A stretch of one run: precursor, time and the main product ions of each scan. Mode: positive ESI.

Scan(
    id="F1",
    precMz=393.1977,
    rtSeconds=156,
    msms=[
    (134.978,5167),
    (149.022,9999),
    (156.074,5167),
    (227.092,5167),
    (234.927,5606),
    (249.962,7363),
    (254.943,5824),
    (271.094,5385),
    (275.255,5056),
    (291.055,5056),
    (305.951,6813),
    (316.050,5385),
    (318.136,5385),
    (348.983,5385),
    (359.890,5167),
    (365.900,5714),
    (371.940,6156),
    (377.896,7035)
]
)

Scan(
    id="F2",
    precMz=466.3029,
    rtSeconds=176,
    msms=[
    (143.086,830),
    (149.102,578),
    (158.082,659),
    (199.149,677),
    (205.076,596),
    (211.151,1029),
    (237.163,641),
    (295.244,695),
    (319.238,911),
    (337.248,939),
    (338.259,596),
    (412.283,9999),
    (413.286,2590),
    (414.281,560),
    (417.168,604),
    (430.295,6220),
    (431.299,2301),
    (448.299,2364)
]
)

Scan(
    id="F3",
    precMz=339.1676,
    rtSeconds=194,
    msms=[
    (137.100,664),
    (139.021,3020),
    (141.019,734),
    (158.151,695),
    (165.051,618),
    (180.135,2308),
    (192.109,579),
    (207.096,1374),
    (221.111,633),
    (236.127,765),
    (261.111,571),
    (279.122,880),
    (296.944,9999),
    (297.948,1575),
    (299.162,742),
    (314.963,1220),
    (337.121,641),
    (337.159,679)
]
)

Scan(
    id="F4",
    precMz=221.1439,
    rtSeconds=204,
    msms=[
    (101.952,7934),
    (121.024,7778),
    (121.070,9204),
    (122.099,7934),
    (129.037,7778),
    (132.092,8729),
    (163.032,9048),
    (174.057,9204),
    (180.079,9048),
    (181.056,8572),
    (184.086,8253),
    (192.086,8410),
    (197.045,7934),
    (200.936,8091),
    (203.080,8572),
    (209.104,9204),
    (210.075,9999),
    (219.139,8410)
]
)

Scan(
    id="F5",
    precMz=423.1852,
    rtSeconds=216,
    msms=[
    (160.126,5821),
    (169.019,6327),
    (169.091,6327),
    (171.033,5821),
    (186.077,6959),
    (211.058,5821),
    (215.111,5948),
    (219.134,5821),
    (225.122,7465),
    (227.093,6580),
    (229.075,6074),
    (272.127,7212),
    (335.144,7212),
    (387.152,9999),
    (393.325,5948),
    (401.104,6833),
    (415.201,7212),
    (421.190,5948)
]
)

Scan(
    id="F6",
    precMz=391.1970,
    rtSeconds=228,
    msms=[
    (118.040,678),
    (147.115,646),
    (149.020,718),
    (150.067,695),
    (151.036,1149),
    (166.057,630),
    (175.119,615),
    (191.067,9999),
    (192.073,862),
    (218.101,598),
    (245.114,2905),
    (247.132,2186),
    (263.088,678),
    (303.120,1197),
    (313.165,702),
    (345.136,766),
    (357.206,567),
    (389.169,958)
]
)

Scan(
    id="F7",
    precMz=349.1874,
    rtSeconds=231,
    msms=[
    (117.070,4669),
    (129.077,4535),
    (189.093,5999),
    (205.122,6602),
    (221.114,5133),
    (251.130,4933),
    (251.162,5000),
    (261.109,6803),
    (263.129,4669),
    (270.098,5870),
    (273.146,5066),
    (273.184,7602),
    (297.194,5066),
    (315.194,7334),
    (333.209,4933),
    (337.143,4468),
    (347.176,9999),
    (347.256,5870)
]
)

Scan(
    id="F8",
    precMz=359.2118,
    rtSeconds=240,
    msms=[
    (121.098,1769),
    (135.116,1860),
    (163.072,3293),
    (181.086,2653),
    (183.140,1677),
    (189.097,1769),
    (198.147,1646),
    (207.101,2927),
    (217.076,2317),
    (223.099,2470),
    (239.008,1738),
    (247.911,1677),
    (257.073,1800),
    (279.098,2988),
    (299.199,6037),
    (313.139,2103),
    (356.193,1677),
    (357.198,9999)
]
)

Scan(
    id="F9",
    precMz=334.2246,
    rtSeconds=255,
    msms=[
    (109.052,527),
    (127.075,638),
    (165.056,832),
    (177.091,601),
    (204.138,823),
    (205.144,9999),
    (206.146,1654),
    (222.139,730),
    (239.148,693),
    (245.149,850),
    (246.144,2024),
    (247.154,702),
    (257.104,536),
    (286.148,906),
    (289.240,554),
    (300.201,1100),
    (317.210,1645),
    (332.191,610)
]
)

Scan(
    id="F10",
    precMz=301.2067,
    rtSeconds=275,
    msms=[
    (123.159,3645),
    (135.051,3645),
    (139.151,3645),
    (143.083,7289),
    (147.084,4031),
    (159.002,5892),
    (159.115,9999),
    (175.151,3799),
    (179.109,3954),
    (183.118,4575),
    (185.119,3877),
    (187.085,3877),
    (187.143,6516),
    (189.132,3722),
    (197.125,3799),
    (243.175,3722),
    (255.180,4343),
    (283.207,6202)
]
)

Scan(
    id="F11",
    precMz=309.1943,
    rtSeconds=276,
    msms=[
    (121.062,9053),
    (121.103,3666),
    (129.078,3888),
    (149.094,9999),
    (165.090,4054),
    (166.094,4110),
    (194.127,5887),
    (195.101,5277),
    (195.129,4054),
    (196.091,5277),
    (206.127,4722),
    (209.153,4278),
    (249.142,6829),
    (290.125,3776),
    (291.195,7887),
    (293.207,6443),
    (294.238,3888),
    (307.181,8165)
]
)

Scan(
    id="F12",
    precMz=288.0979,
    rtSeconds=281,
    msms=[
    (105.069,2641),
    (123.117,2705),
    (138.864,3711),
    (159.119,3144),
    (165.125,2641),
    (169.126,3835),
    (176.991,2766),
    (185.096,3899),
    (189.001,3144),
    (197.100,3208),
    (207.119,2829),
    (212.908,2705),
    (220.212,3144),
    (249.184,9999),
    (267.132,2705),
    (275.079,2956),
    (275.164,3144),
    (279.903,3523)
]
)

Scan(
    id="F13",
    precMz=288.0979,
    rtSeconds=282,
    msms=[
    (147.113,4406),
    (155.108,4660),
    (156.117,4660),
    (157.130,5000),
    (160.130,5082),
    (161.132,3982),
    (173.118,7201),
    (187.156,3982),
    (201.074,3982),
    (201.159,5082),
    (202.168,4321),
    (219.101,4831),
    (220.937,4406),
    (245.095,4152),
    (245.198,5253),
    (246.112,4238),
    (249.184,9999),
    (251.199,9574)
]
)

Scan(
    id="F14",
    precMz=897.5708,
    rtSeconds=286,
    msms=[
    (211.063,4958),
    (229.076,5292),
    (230.077,1150),
    (243.092,1836),
    (247.085,1952),
    (275.114,1234),
    (307.159,3776),
    (325.168,4736),
    (326.170,1593),
    (331.185,1213),
    (343.179,2658),
    (383.181,1139),
    (384.173,1160),
    (479.269,2300),
    (480.276,1561),
    (611.383,9999),
    (612.384,3227),
    (613.382,1192)
]
)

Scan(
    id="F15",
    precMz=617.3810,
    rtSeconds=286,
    msms=[
    (106.069,862),
    (125.022,799),
    (165.046,784),
    (189.086,940),
    (228.787,893),
    (233.066,1019),
    (257.115,2115),
    (305.800,1003),
    (309.202,2868),
    (310.198,1269),
    (313.175,1426),
    (314.122,878),
    (315.245,925),
    (331.186,9999),
    (332.189,1599),
    (333.200,862),
    (347.223,846),
    (354.192,799)
]
)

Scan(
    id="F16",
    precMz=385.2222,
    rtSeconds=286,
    msms=[
    (141.095,400),
    (149.091,588),
    (210.095,453),
    (211.065,498),
    (223.061,415),
    (229.071,483),
    (233.112,422),
    (235.133,762),
    (291.198,445),
    (298.150,528),
    (309.203,9999),
    (310.207,2209),
    (325.164,573),
    (339.165,649),
    (344.965,769),
    (345.967,558),
    (383.211,633),
    (383.302,430)
]
)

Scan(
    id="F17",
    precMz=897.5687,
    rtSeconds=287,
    msms=[
    (211.063,6201),
    (229.075,5244),
    (230.080,1826),
    (243.092,1284),
    (247.085,3037),
    (307.157,5829),
    (308.161,1210),
    (325.166,9638),
    (326.170,1136),
    (343.180,3376),
    (344.184,1496),
    (383.174,2727),
    (467.261,1189),
    (479.266,2027),
    (480.275,1454),
    (611.379,9999),
    (612.383,4140),
    (613.385,2048)
]
)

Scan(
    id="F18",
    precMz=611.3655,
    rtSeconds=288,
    msms=[
    (193.053,1523),
    (199.068,2326),
    (211.063,7392),
    (212.066,1734),
    (225.078,1594),
    (229.073,8027),
    (247.086,4641),
    (291.195,1523),
    (307.156,6401),
    (313.172,2016),
    (325.166,9999),
    (326.173,2636),
    (341.169,1904),
    (341.210,1763),
    (343.179,5444),
    (344.185,1410),
    (361.184,1734),
    (383.175,5048)
]
)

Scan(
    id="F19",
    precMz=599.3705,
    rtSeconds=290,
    msms=[
    (149.092,1141),
    (150.095,587),
    (165.090,244),
    (196.103,247),
    (207.099,659),
    (208.100,544),
    (217.084,281),
    (291.192,1556),
    (292.196,244),
    (309.203,9999),
    (310.207,9423),
    (311.169,272),
    (311.207,2347),
    (313.175,3127),
    (314.179,925),
    (317.205,306),
    (331.186,519),
    (333.195,237)
]
)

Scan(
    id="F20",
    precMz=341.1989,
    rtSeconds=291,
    msms=[
    (135.010,1369),
    (149.092,1397),
    (177.026,1452),
    (181.082,1233),
    (193.059,1589),
    (203.143,1369),
    (211.063,1973),
    (211.092,1397),
    (225.063,1369),
    (231.041,1233),
    (247.085,1342),
    (249.236,1233),
    (261.097,1369),
    (274.898,1808),
    (299.197,1233),
    (301.145,1342),
    (323.191,2273),
    (339.193,9999)
]
)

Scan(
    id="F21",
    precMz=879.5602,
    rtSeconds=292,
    msms=[
    (307.158,7919),
    (308.157,1171),
    (313.175,2411),
    (325.167,9999),
    (326.171,1952),
    (343.180,5410),
    (344.181,928),
    (367.194,1092),
    (383.178,781),
    (463.292,1006),
    (479.268,3962),
    (480.270,2307),
    (575.362,2411),
    (576.372,1578),
    (593.371,8725),
    (594.375,2837),
    (595.384,1431),
    (597.350,997)
]
)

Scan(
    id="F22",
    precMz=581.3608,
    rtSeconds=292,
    msms=[
    (155.108,799),
    (207.095,819),
    (211.061,589),
    (269.203,889),
    (291.194,8749),
    (292.195,9999),
    (293.202,2927),
    (294.201,579),
    (295.158,769),
    (309.204,809),
    (310.204,839),
    (311.174,979),
    (311.209,729),
    (313.175,2617),
    (314.176,769),
    (315.184,809),
    (325.170,1249),
    (561.366,869)
]
)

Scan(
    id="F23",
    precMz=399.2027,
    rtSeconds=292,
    msms=[
    (163.114,4000),
    (184.849,4371),
    (216.106,4072),
    (229.074,6814),
    (257.159,4147),
    (261.107,4371),
    (266.174,4072),
    (302.205,4371),
    (307.160,4886),
    (311.156,5109),
    (325.172,5700),
    (331.184,8590),
    (339.189,9999),
    (341.148,4886),
    (353.166,5257),
    (357.164,5852),
    (369.201,3924),
    (397.208,7999)
]
)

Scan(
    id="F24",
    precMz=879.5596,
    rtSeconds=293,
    msms=[
    (307.157,5532),
    (308.163,3032),
    (309.192,1239),
    (313.171,1120),
    (325.167,9999),
    (326.171,3161),
    (343.180,6806),
    (344.184,2389),
    (368.198,892),
    (479.267,4777),
    (480.276,1249),
    (575.370,1487),
    (576.369,1139),
    (590.346,803),
    (593.371,7738),
    (594.375,3420),
    (595.384,783),
    (599.387,882)
]
)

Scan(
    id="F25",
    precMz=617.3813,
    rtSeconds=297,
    msms=[
    (155.107,1093),
    (159.039,617),
    (207.099,928),
    (208.098,490),
    (217.079,1188),
    (229.079,2290),
    (247.088,556),
    (247.129,551),
    (251.087,471),
    (287.160,679),
    (303.121,731),
    (309.202,4123),
    (310.208,787),
    (313.173,1018),
    (331.186,9999),
    (332.190,1216),
    (333.201,4213),
    (334.208,834)
]
)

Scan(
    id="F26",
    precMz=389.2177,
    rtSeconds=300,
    msms=[
    (135.079,732),
    (149.091,1017),
    (159.170,760),
    (205.082,977),
    (206.135,801),
    (207.101,4858),
    (217.083,732),
    (235.134,1329),
    (260.136,1262),
    (271.164,746),
    (291.184,936),
    (301.142,1872),
    (309.203,9999),
    (310.208,4260),
    (333.191,814),
    (349.143,1058),
    (369.190,1615),
    (387.250,963)
]
)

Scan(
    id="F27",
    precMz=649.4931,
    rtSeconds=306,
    msms=[
    (108.044,329),
    (137.088,342),
    (138.057,348),
    (164.102,500),
    (165.111,1310),
    (234.149,1164),
    (290.199,411),
    (308.923,373),
    (318.239,1810),
    (319.250,468),
    (333.148,342),
    (334.228,627),
    (336.251,9999),
    (337.253,2917),
    (337.313,367),
    (339.167,399),
    (363.187,652),
    (364.191,335)
]
)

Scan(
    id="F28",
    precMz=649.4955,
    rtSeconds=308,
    msms=[
    (165.122,1016),
    (180.101,1188),
    (312.200,939),
    (318.238,9999),
    (319.245,1551),
    (332.194,1551),
    (333.235,1207),
    (336.250,6762),
    (337.255,2280),
    (339.136,1149),
    (350.997,939),
    (363.185,1016),
    (364.234,1149),
    (371.222,920),
    (423.085,900),
    (501.302,900),
    (542.930,958),
    (647.373,1016)
]
)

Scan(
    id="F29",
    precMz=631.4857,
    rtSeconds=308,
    msms=[
    (125.122,475),
    (134.978,425),
    (183.116,400),
    (274.756,408),
    (296.256,358),
    (318.240,9999),
    (318.363,450),
    (319.243,1775),
    (320.253,425),
    (325.170,358),
    (325.218,417),
    (331.211,467),
    (335.266,358),
    (336.250,1542),
    (342.210,400),
    (524.388,433),
    (548.389,433),
    (555.703,375)
]
)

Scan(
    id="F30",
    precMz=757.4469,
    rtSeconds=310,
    msms=[
    (147.118,9058),
    (191.078,9058),
    (289.176,8435),
    (298.087,8435),
    (318.236,9999),
    (321.245,7027),
    (354.161,7027),
    (357.661,8124),
    (386.085,7650),
    (403.029,9999),
    (464.237,8591),
    (474.221,7650),
    (508.277,7027),
    (543.569,8591),
    (547.293,7183),
    (566.782,7183),
    (617.628,7339),
    (631.846,9370)
]
)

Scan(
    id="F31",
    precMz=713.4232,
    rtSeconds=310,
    msms=[
    (142.947,7084),
    (199.160,7223),
    (220.931,6388),
    (227.052,7084),
    (241.073,6111),
    (275.092,6388),
    (293.112,7781),
    (305.153,5973),
    (336.244,9999),
    (377.112,6669),
    (381.216,5834),
    (404.201,6249),
    (409.198,6669),
    (431.179,5973),
    (444.996,5834),
    (473.225,6249),
    (505.244,6388),
    (710.870,5973)
]
)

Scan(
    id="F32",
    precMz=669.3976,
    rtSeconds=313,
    msms=[
    (180.096,1366),
    (206.115,4987),
    (213.127,1442),
    (309.180,1620),
    (318.234,4632),
    (334.210,1518),
    (336.250,9999),
    (337.248,3973),
    (357.204,4581),
    (359.166,1518),
    (361.175,1721),
    (371.161,2024),
    (387.320,1417),
    (424.162,1391),
    (469.179,2050),
    (477.132,1493),
    (567.320,1569),
    (580.916,1948)
]
)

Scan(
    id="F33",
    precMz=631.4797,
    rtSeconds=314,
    msms=[
    (201.129,318),
    (206.118,826),
    (207.120,325),
    (213.116,386),
    (296.256,325),
    (299.210,345),
    (316.842,386),
    (317.271,325),
    (317.391,345),
    (318.240,9999),
    (319.142,332),
    (319.186,542),
    (319.246,1449),
    (320.244,393),
    (336.250,1029),
    (343.226,366),
    (454.788,325),
    (523.136,325)
]
)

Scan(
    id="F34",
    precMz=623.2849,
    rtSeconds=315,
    msms=[
    (170.115,2457),
    (191.164,2622),
    (206.112,9999),
    (256.206,2949),
    (291.187,4205),
    (309.202,3934),
    (312.217,3659),
    (313.171,3277),
    (318.240,3223),
    (325.172,2622),
    (336.251,5790),
    (341.207,3333),
    (345.119,3004),
    (345.822,2731),
    (393.044,2568),
    (475.117,2457),
    (603.415,4697),
    (614.962,2513)
]
)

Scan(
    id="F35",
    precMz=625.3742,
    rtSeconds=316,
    msms=[
    (127.030,1308),
    (135.052,1540),
    (153.087,1279),
    (171.050,1569),
    (206.115,3777),
    (207.099,1279),
    (217.108,1482),
    (227.131,1365),
    (244.127,1308),
    (280.253,2992),
    (286.094,1424),
    (327.213,1482),
    (329.185,1394),
    (336.246,2905),
    (371.168,1656),
    (479.106,1308),
    (621.443,1511),
    (623.304,9999)
]
)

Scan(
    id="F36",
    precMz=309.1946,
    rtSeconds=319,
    msms=[
    (149.094,2619),
    (150.096,828),
    (153.055,457),
    (167.098,474),
    (172.077,491),
    (177.124,543),
    (179.068,4965),
    (180.070,879),
    (181.021,457),
    (207.099,9999),
    (208.104,646),
    (233.030,552),
    (264.112,457),
    (268.228,586),
    (270.284,474),
    (280.156,491),
    (291.192,1060),
    (307.223,1026)
]
)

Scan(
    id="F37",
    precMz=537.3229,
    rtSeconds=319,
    msms=[
    (173.981,9999),
    (199.149,8482),
    (200.922,7272),
    (215.087,7573),
    (236.133,6363),
    (240.080,6971),
    (242.293,6363),
    (247.156,6971),
    (251.093,7422),
    (261.113,6664),
    (277.173,6971),
    (302.153,7573),
    (311.187,6664),
    (318.242,6059),
    (422.302,6664),
    (466.285,6363),
    (512.577,7122),
    (535.355,6213)
]
)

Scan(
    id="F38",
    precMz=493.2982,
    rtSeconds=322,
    msms=[
    (93.077,7326),
    (119.016,5916),
    (152.074,6340),
    (155.066,6479),
    (175.109,6760),
    (191.076,6340),
    (213.051,5916),
    (219.072,6621),
    (243.121,7183),
    (308.927,7607),
    (312.984,6760),
    (348.109,7326),
    (355.163,9999),
    (379.198,6059),
    (382.189,6479),
    (385.241,6340),
    (388.138,7326),
    (422.225,6059)
]
)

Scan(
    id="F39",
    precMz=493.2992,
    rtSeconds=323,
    msms=[
    (55.076,6125),
    (151.138,5625),
    (172.072,6879),
    (177.811,5500),
    (185.100,5750),
    (188.051,6754),
    (193.122,5500),
    (201.128,5500),
    (232.092,6879),
    (295.188,7254),
    (325.228,9249),
    (343.176,6125),
    (355.153,9999),
    (365.720,8748),
    (392.183,5625),
    (439.288,6000),
    (455.305,5875),
    (483.079,6503)
]
)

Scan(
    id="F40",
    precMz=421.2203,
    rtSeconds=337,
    msms=[
    (98.060,3808),
    (109.000,4556),
    (177.003,3741),
    (188.100,3876),
    (228.111,3946),
    (228.189,3604),
    (281.190,4011),
    (287.143,4011),
    (290.136,4830),
    (299.202,4556),
    (300.208,3673),
    (312.172,4150),
    (342.065,5579),
    (342.216,6189),
    (343.235,3946),
    (355.160,9999),
    (373.171,8771),
    (413.778,4081)
]
)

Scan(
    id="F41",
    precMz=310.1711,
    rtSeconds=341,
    msms=[
    (95.090,601),
    (150.097,635),
    (152.040,623),
    (179.839,590),
    (185.100,858),
    (204.123,623),
    (236.096,590),
    (246.160,1403),
    (246.187,668),
    (247.163,1459),
    (249.096,2996),
    (267.076,590),
    (277.228,623),
    (280.160,590),
    (293.156,9999),
    (294.160,1213),
    (294.200,601),
    (295.155,1270)
]
)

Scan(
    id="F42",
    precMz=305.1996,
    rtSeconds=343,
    msms=[
    (69.985,5000),
    (123.122,3642),
    (133.097,3570),
    (139.111,3215),
    (141.076,4070),
    (149.097,3284),
    (153.078,3570),
    (156.138,4070),
    (161.094,5424),
    (179.103,3856),
    (185.052,3356),
    (191.172,3498),
    (221.112,3356),
    (234.753,4714),
    (285.188,3356),
    (285.216,6996),
    (286.229,3215),
    (303.228,9999)
]
)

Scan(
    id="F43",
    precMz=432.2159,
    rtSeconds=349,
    msms=[
    (165.052,7045),
    (178.130,7465),
    (210.953,7746),
    (242.079,7045),
    (245.083,7045),
    (251.112,9999),
    (321.243,7608),
    (329.919,6763),
    (338.074,7746),
    (339.191,6763),
    (361.186,6620),
    (386.344,7465),
    (386.876,6620),
    (391.166,7465),
    (397.289,7183),
    (397.693,7327),
    (409.171,7327),
    (411.227,7045)
]
)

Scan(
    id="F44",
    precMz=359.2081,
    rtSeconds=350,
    msms=[
    (135.077,1323),
    (161.068,788),
    (163.075,997),
    (189.088,3237),
    (190.098,1115),
    (193.082,1351),
    (229.084,716),
    (230.127,5883),
    (231.134,716),
    (245.114,979),
    (271.129,9999),
    (272.131,898),
    (273.139,698),
    (299.205,1142),
    (341.206,2384),
    (343.185,771),
    (357.202,1405),
    (357.239,1142)
]
)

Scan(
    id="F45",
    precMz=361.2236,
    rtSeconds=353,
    msms=[
    (136.080,1680),
    (147.098,1515),
    (165.881,1597),
    (189.092,1872),
    (215.144,1597),
    (215.907,1597),
    (230.126,4269),
    (231.132,2066),
    (245.114,1487),
    (271.131,9999),
    (285.004,1515),
    (286.316,2286),
    (290.190,1542),
    (290.922,1653),
    (335.870,1570),
    (341.750,1542),
    (342.216,2618),
    (359.219,3800)
]
)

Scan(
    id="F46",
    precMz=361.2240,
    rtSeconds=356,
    msms=[
    (109.062,2799),
    (110.129,2971),
    (191.103,2857),
    (194.086,3715),
    (199.149,2915),
    (229.058,3085),
    (229.122,3257),
    (230.128,9999),
    (271.128,4857),
    (274.149,2857),
    (274.245,2915),
    (302.887,2915),
    (328.212,2799),
    (342.238,3543),
    (346.277,5714),
    (355.200,2915),
    (359.154,3085),
    (359.224,5084)
]
)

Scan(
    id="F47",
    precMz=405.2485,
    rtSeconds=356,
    msms=[
    (98.948,5302),
    (129.066,5545),
    (155.081,5424),
    (169.103,5783),
    (183.140,6869),
    (185.136,6510),
    (196.077,5783),
    (204.083,5904),
    (205.083,9999),
    (215.037,6025),
    (257.168,6510),
    (267.165,5302),
    (273.171,5666),
    (314.719,5545),
    (328.200,7112),
    (389.205,6025),
    (403.229,8674),
    (403.293,5545)
]
)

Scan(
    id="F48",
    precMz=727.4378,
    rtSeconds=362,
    msms=[
    (135.049,8889),
    (161.142,9633),
    (226.957,8332),
    (301.223,9447),
    (305.185,8703),
    (343.205,9261),
    (356.225,9999),
    (367.218,8151),
    (383.217,8517),
    (388.228,9813),
    (397.237,8517),
    (446.212,8517),
    (448.257,8151),
    (510.988,8332),
    (539.277,8332),
    (671.339,8889),
    (680.425,8889),
    (713.426,8703)
]
)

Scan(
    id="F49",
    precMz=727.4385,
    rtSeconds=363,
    msms=[
    (176.032,7666),
    (239.057,7499),
    (254.057,8502),
    (265.185,9999),
    (272.820,8502),
    (349.180,8169),
    (395.071,8335),
    (439.715,7499),
    (451.031,9333),
    (457.389,7832),
    (485.183,8502),
    (503.003,7998),
    (564.928,7666),
    (577.147,7998),
    (689.020,7666),
    (719.063,9500),
    (724.297,7666),
    (724.421,7499)
]
)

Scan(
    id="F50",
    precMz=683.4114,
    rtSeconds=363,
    msms=[
    (175.157,7420),
    (181.093,7258),
    (193.120,8065),
    (213.162,7420),
    (220.075,7258),
    (233.021,7096),
    (235.095,6771),
    (270.154,6771),
    (279.032,7258),
    (321.243,7903),
    (348.689,7578),
    (363.266,7420),
    (366.654,9999),
    (425.204,9999),
    (464.110,9837),
    (480.241,7578),
    (594.916,7420),
    (681.523,8223)
]
)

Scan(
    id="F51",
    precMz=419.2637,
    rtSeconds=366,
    msms=[
    (116.040,3294),
    (132.105,3176),
    (199.072,3353),
    (200.068,3058),
    (226.962,4293),
    (265.083,3588),
    (305.250,4707),
    (310.193,3117),
    (321.238,3176),
    (343.221,4528),
    (371.130,4471),
    (375.180,8707),
    (376.014,3117),
    (387.212,3470),
    (387.713,3704),
    (403.172,3822),
    (411.140,3176),
    (417.255,9999)
]
)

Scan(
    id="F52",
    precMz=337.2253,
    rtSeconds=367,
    msms=[
    (121.062,1502),
    (138.094,2218),
    (139.078,1386),
    (149.093,9999),
    (177.125,6261),
    (194.129,1687),
    (195.095,2264),
    (205.081,1940),
    (231.147,1386),
    (239.210,1525),
    (258.284,1571),
    (262.230,1432),
    (263.159,1871),
    (286.080,2195),
    (301.211,4089),
    (319.223,4552),
    (335.160,1571),
    (335.226,1778)
]
)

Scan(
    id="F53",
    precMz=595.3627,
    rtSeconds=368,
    msms=[
    (157.100,3033),
    (199.103,3377),
    (213.016,3033),
    (237.183,2964),
    (239.100,4551),
    (257.102,9999),
    (258.111,2964),
    (263.204,3793),
    (281.240,3033),
    (321.195,5791),
    (341.143,3033),
    (350.213,3240),
    (355.267,3102),
    (369.157,3517),
    (371.183,3171),
    (371.217,3240),
    (423.210,3377),
    (517.101,3793)
]
)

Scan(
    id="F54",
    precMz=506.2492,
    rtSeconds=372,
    msms=[
    (106.073,3229),
    (127.035,5029),
    (164.105,9999),
    (165.111,2980),
    (179.066,3353),
    (185.076,3044),
    (192.104,8260),
    (245.046,3291),
    (255.070,3044),
    (277.181,2980),
    (338.225,3726),
    (398.285,6459),
    (412.140,3167),
    (434.253,3477),
    (437.302,3044),
    (454.266,3229),
    (480.272,3602),
    (503.355,4967)
]
)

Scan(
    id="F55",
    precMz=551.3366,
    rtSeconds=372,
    msms=[
    (112.051,8571),
    (144.063,8251),
    (171.053,7458),
    (195.030,7458),
    (208.144,7774),
    (251.125,8094),
    (253.068,7614),
    (257.061,9999),
    (257.115,8251),
    (273.146,7774),
    (305.157,8571),
    (335.201,8571),
    (351.146,7774),
    (400.330,9835),
    (406.005,7614),
    (423.711,8094),
    (509.204,7774),
    (532.266,9047)
]
)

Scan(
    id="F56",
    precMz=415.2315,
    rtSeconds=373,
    msms=[
    (99.079,645),
    (121.022,658),
    (161.137,710),
    (200.142,619),
    (235.131,1239),
    (250.044,632),
    (279.162,619),
    (283.093,851),
    (302.157,619),
    (319.227,800),
    (321.236,632),
    (327.902,645),
    (337.234,9999),
    (338.243,2502),
    (339.244,697),
    (385.152,981),
    (397.294,658),
    (413.237,1122)
]
)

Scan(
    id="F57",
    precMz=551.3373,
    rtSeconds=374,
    msms=[
    (116.910,6881),
    (142.056,5583),
    (183.142,6624),
    (222.155,5714),
    (239.094,9999),
    (255.133,5975),
    (293.113,6363),
    (303.126,6493),
    (315.019,6750),
    (338.253,6232),
    (345.241,6493),
    (347.174,5714),
    (353.028,6363),
    (387.209,5714),
    (425.240,5714),
    (461.253,5714),
    (465.240,7661),
    (482.310,6881)
]
)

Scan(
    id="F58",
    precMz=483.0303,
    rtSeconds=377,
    msms=[
    (109.066,497),
    (143.027,626),
    (179.004,1225),
    (188.056,769),
    (207.000,613),
    (208.993,545),
    (256.167,1164),
    (268.138,517),
    (427.084,613),
    (447.068,9999),
    (447.132,497),
    (448.067,3833),
    (449.065,8691),
    (450.069,1069),
    (451.064,749),
    (452.258,864),
    (466.330,538),
    (481.241,674)
]
)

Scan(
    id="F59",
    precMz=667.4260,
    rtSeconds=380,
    msms=[
    (181.053,1003),
    (199.062,1011),
    (211.064,5737),
    (229.073,9999),
    (230.075,1094),
    (243.092,962),
    (247.085,2405),
    (257.107,1451),
    (275.117,1111),
    (335.190,5561),
    (336.189,1517),
    (353.201,8315),
    (354.203,1799),
    (369.182,1070),
    (371.207,3059),
    (383.173,2851),
    (507.298,1327),
    (631.427,1036)
]
)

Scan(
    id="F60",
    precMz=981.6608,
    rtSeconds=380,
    msms=[
    (211.063,4834),
    (229.074,7143),
    (230.074,796),
    (247.083,2678),
    (335.188,5698),
    (336.192,1461),
    (353.200,7446),
    (354.202,783),
    (359.216,2063),
    (371.210,3586),
    (372.214,1402),
    (383.172,2500),
    (487.002,1057),
    (507.298,3278),
    (667.444,9999),
    (668.445,4550),
    (669.445,998),
    (673.459,909)
]
)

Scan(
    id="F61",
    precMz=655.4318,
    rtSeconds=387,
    msms=[
    (127.116,696),
    (207.099,6908),
    (208.101,2120),
    (235.124,832),
    (261.113,958),
    (319.227,2976),
    (320.229,1026),
    (325.717,741),
    (337.235,4150),
    (338.237,5497),
    (339.246,1402),
    (340.231,798),
    (341.205,9999),
    (342.212,2668),
    (343.222,958),
    (359.217,2885),
    (360.218,764),
    (375.248,787)
]
)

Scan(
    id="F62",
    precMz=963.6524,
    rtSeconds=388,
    msms=[
    (211.066,1060),
    (335.189,8739),
    (336.189,2737),
    (341.205,2507),
    (353.201,8568),
    (354.199,1318),
    (357.207,1146),
    (371.212,6303),
    (372.210,2651),
    (491.220,917),
    (507.302,4069),
    (508.306,1948),
    (631.420,2907),
    (632.426,1733),
    (649.437,9999),
    (650.439,4943),
    (651.412,1533),
    (653.401,2035)
]
)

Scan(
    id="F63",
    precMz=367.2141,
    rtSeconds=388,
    msms=[
    (122.969,2541),
    (145.101,2653),
    (159.114,2541),
    (161.121,2486),
    (181.095,2653),
    (183.007,2486),
    (187.139,2541),
    (189.039,2929),
    (194.052,2596),
    (207.104,3758),
    (227.128,9999),
    (236.136,2596),
    (269.090,2596),
    (307.203,5579),
    (337.231,3424),
    (346.687,3148),
    (358.715,3369),
    (365.129,4696)
]
)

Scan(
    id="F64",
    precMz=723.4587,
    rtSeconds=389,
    msms=[
    (183.126,198),
    (243.205,357),
    (267.206,205),
    (268.207,265),
    (285.221,612),
    (307.202,860),
    (308.216,195),
    (319.223,9306),
    (320.225,2341),
    (321.232,757),
    (367.223,9999),
    (368.227,2165),
    (369.225,466),
    (375.247,552),
    (427.246,9096),
    (428.249,2712),
    (429.248,658),
    (430.261,258)
]
)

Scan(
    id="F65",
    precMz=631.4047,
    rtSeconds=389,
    msms=[
    (138.045,306),
    (207.098,475),
    (223.090,345),
    (248.208,371),
    (272.181,319),
    (308.181,306),
    (319.222,9999),
    (320.227,2372),
    (321.232,482),
    (335.192,867),
    (337.235,619),
    (353.202,729),
    (356.239,319),
    (367.224,319),
    (371.117,352),
    (371.204,1231),
    (372.213,352),
    (533.284,313)
]
)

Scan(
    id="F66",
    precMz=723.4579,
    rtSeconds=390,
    msms=[
    (147.125,909),
    (213.163,909),
    (257.126,1018),
    (268.209,1236),
    (307.200,3254),
    (313.134,1164),
    (319.224,9999),
    (319.275,891),
    (321.177,964),
    (331.218,1545),
    (367.223,9545),
    (368.227,3798),
    (369.224,982),
    (375.249,2473),
    (383.118,891),
    (383.176,873),
    (427.245,7070),
    (428.247,1472)
]
)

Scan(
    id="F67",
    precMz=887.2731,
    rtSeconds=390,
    msms=[
    (367.222,8139),
    (368.229,1349),
    (389.104,1133),
    (427.245,3818),
    (428.248,1324),
    (429.255,763),
    (447.065,9687),
    (448.066,2756),
    (449.065,4963),
    (450.063,1002),
    (451.060,1789),
    (452.052,763),
    (483.043,9296),
    (484.044,2231),
    (485.039,9999),
    (485.197,859),
    (486.040,2064),
    (487.036,6254)
]
)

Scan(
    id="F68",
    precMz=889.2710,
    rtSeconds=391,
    msms=[
    (301.033,893),
    (341.200,1207),
    (353.121,972),
    (367.225,4812),
    (368.226,2273),
    (389.111,972),
    (392.096,925),
    (427.243,3149),
    (428.247,2053),
    (447.068,5673),
    (448.073,1473),
    (449.059,3039),
    (483.044,6362),
    (484.047,3010),
    (485.039,9999),
    (486.042,1254),
    (487.039,4577),
    (488.039,1677)
]
)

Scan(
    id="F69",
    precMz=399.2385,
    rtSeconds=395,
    msms=[
    (121.064,1253),
    (151.097,1297),
    (161.102,1253),
    (165.095,2729),
    (189.171,1343),
    (209.120,1588),
    (247.088,1566),
    (271.155,9999),
    (273.165,1253),
    (319.224,6085),
    (320.230,2437),
    (335.192,1320),
    (339.233,7091),
    (340.228,1297),
    (357.229,1477),
    (394.070,1364),
    (397.301,1655),
    (397.376,1275)
]
)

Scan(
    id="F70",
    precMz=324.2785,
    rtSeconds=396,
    msms=[
    (44.999,1267),
    (117.074,1355),
    (133.102,1200),
    (143.086,1822),
    (145.101,2422),
    (169.106,3667),
    (171.116,1511),
    (173.135,4643),
    (183.116,3088),
    (197.129,1444),
    (213.263,1355),
    (223.147,2866),
    (225.163,1511),
    (237.164,1689),
    (241.196,2023),
    (252.195,1911),
    (267.209,9999),
    (284.699,1333)
]
)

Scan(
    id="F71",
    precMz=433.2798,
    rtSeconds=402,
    msms=[
    (165.131,8081),
    (183.148,6710),
    (207.102,6845),
    (211.061,8763),
    (211.143,6435),
    (221.147,6845),
    (229.071,9864),
    (265.236,7942),
    (331.228,9999),
    (337.236,8492),
    (352.179,6985),
    (385.198,6845),
    (392.834,6845),
    (398.197,7256),
    (412.664,6845),
    (414.218,7256),
    (426.883,6435),
    (431.284,9178)
]
)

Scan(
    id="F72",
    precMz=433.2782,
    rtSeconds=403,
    msms=[
    (151.005,4571),
    (171.063,4359),
    (172.074,5848),
    (187.147,4787),
    (211.059,9999),
    (246.124,4465),
    (277.053,5636),
    (289.162,4893),
    (292.131,4253),
    (319.220,7018),
    (331.220,4359),
    (335.137,4681),
    (337.256,5530),
    (360.224,6594),
    (361.056,6488),
    (371.221,7340),
    (417.265,4253),
    (431.280,7340)
]
)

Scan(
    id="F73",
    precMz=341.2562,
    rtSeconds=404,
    msms=[
    (129.066,7753),
    (137.061,8270),
    (137.099,7930),
    (153.067,7583),
    (153.087,7412),
    (153.138,8447),
    (179.081,8617),
    (181.087,7753),
    (190.207,7583),
    (213.098,9999),
    (215.060,8100),
    (227.133,8964),
    (248.965,7930),
    (305.247,7583),
    (305.295,9482),
    (322.016,8100),
    (326.221,8447),
    (339.135,7930)
]
)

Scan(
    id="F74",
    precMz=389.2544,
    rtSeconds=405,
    msms=[
    (159.137,7794),
    (161.863,7794),
    (167.008,6326),
    (167.103,6473),
    (192.106,6619),
    (240.036,8087),
    (247.237,6619),
    (263.142,7204),
    (263.941,6619),
    (300.160,6326),
    (303.198,8238),
    (306.099,9267),
    (317.159,7355),
    (323.210,6473),
    (332.853,7648),
    (342.251,6619),
    (374.889,7941),
    (387.213,9999)
]
)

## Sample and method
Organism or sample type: Cyanobacteria
Acquired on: maXis
Study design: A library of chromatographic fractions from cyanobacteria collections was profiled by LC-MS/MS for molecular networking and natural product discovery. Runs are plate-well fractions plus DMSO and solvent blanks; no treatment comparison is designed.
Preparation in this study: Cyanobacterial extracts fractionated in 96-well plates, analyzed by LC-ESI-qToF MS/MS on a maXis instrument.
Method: LC-ESI-qToF MS/MS, maXis
Data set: Cyanobacteria
Accession: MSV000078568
